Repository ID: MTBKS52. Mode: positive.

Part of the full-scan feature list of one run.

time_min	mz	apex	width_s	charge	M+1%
4.50	115.967	1.3e1	7	-	-
4.51	771.207	4.2e1	3	-	-
4.52	307.100	5.1e0	3	-	-
4.53	682.143	4.1e1	2	-	-
4.53	777.084	2.1e1	3	-	-
4.54	332.222	3.2e1	3	-	-
4.54	371.134	3.8e0	3	-	-
4.56	141.962	3.8e1	9	-	-
4.58	169.977	1.2e1	7	-	-
4.58	114.972	9.4e0	13	-	-
4.58	111.515	5.1e0	3	-	-
4.59	159.963	1.6e1	3	-	-
4.59	789.224	1.3e1	2	-	-
4.59	236.942	5.1e0	8	-	-
4.60	143.118	9.3e0	4	-	-
4.62	342.212	2.8e1	3	-	-
4.62	112.015	1.3e1	4	-	-
4.62	154.988	9.4e0	5	-	-
4.63	356.223	3.8e1	3	-	-
4.63	110.020	1.1e1	4	-	-
4.63	596.175	2.5e1	4	-	-
4.63	193.082	2.2e1	3	-	-
4.64	359.149	2.2e1	3	-	-
4.65	468.241	2.5e1	5	-	-
4.66	556.090	8.1e0	3	-	-
4.67	331.024	7.1e0	3	-	-
4.68	788.210	3.7e1	2	-	-
4.68	375.014	2.3e1	4	-	-
4.68	540.234	2.3e1	4	-	-
4.68	313.136	2.3e1	6	-	-
4.68	100.506	7.1e0	5	-	-
4.69	219.099	1.0e1	4	-	-
4.70	584.252	1.7e1	4	-	-
4.70	576.147	7.1e0	4	-	-
4.71	589.204	7.1e0	7	-	-
4.72	158.002	2.1e1	4	-	-
4.72	154.992	1.5e1	6	-	-
4.72	100.508	1.1e1	12	-	-
4.74	158.006	2.3e1	7	-	-
4.75	141.959	3.2e1	10	-	-
4.75	145.934	1.6e1	7	-	-
4.75	117.941	7.8e0	3	-	-
4.76	112.015	1.4e1	8	-	-
4.77	595.173	4.3e1	4	-	-
4.77	344.257	3.0e1	2	-	-
4.77	626.175	1.0e1	6	-	-
4.77	598.184	5.1e0	4	-	-
4.78	552.231	1.3e1	3	-	-
4.79	787.213	1.6e1	5	-	-
4.79	156.963	1.1e1	5	-	-
4.79	102.009	5.1e0	5	-	-
4.80	111.989	1.5e1	6	-	-
4.80	115.963	1.1e1	7	-	-
4.82	578.141	1.1e1	4	-	-
4.83	207.068	3.0e1	3	-	-
4.83	112.952	7.1e0	6	-	-
4.83	114.074	6.1e0	3	-	-
4.83	653.407	4.1e0	2	-	-
4.84	833.222	3.3e1	3	-	-
4.84	428.076	2.4e1	5	-	-
4.84	156.975	9.1e0	5	-	-
4.85	828.160	1.9e1	4	-	-
4.85	624.278	1.4e1	4	-	-
4.85	140.995	6.1e0	4	-	-
4.85	182.961	5.1e0	5	-	-
4.85	745.217	2.6e1	5	-	-
4.85	395.197	1.0e1	6	-	-
4.85	1105.182	9.1e0	5	-	-
4.86	812.673	3.4e1	3	-	-
4.86	1624.364	2.7e1	3	1	81
4.86	1564.334	2.5e1	3	-	-
4.86	799.166	2.1e1	5	-	-
4.86	807.386	1.1e1	3	-	-
4.86	184.978	8.1e0	4	-	-
4.87	1571.426	3.3e1	4	-	-
4.87	794.177	3.2e1	4	-	-
4.87	1597.341	1.7e1	3	-	-
4.88	649.080	2.5e1	5	-	-
4.88	777.637	1.2e1	5	-	-
4.89	413.066	4.4e1	3	-	-
4.89	827.120	3.5e1	5	-	-
4.90	141.957	3.5e1	6	-	-
4.90	625.176	2.1e1	4	-	-
4.90	128.954	4.1e1	31	-	-
4.90	595.160	3.5e1	10	-	-
4.93	186.958	4.0e1	12	-	-
4.93	169.978	1.5e1	4	-	-
4.94	127.038	7.1e0	4	-	-
4.95	111.981	1.5e1	5	-	-
4.95	596.159	1.3e1	7	-	-
4.95	625.296	8.2e0	5	-	-
4.96	156.966	1.0e1	4	-	-
4.96	495.130	2.7e1	4	-	-
4.96	102.008	9.1e0	6	-	-
4.96	111.517	6.4e0	6	-	-
4.97	355.123	3.6e1	6	-	-
4.97	139.990	8.5e0	8	-	-
4.98	177.060	9.1e0	3	-	-
4.99	700.194	2.0e1	3	-	-
5.00	624.284	2.9e1	5	-	-
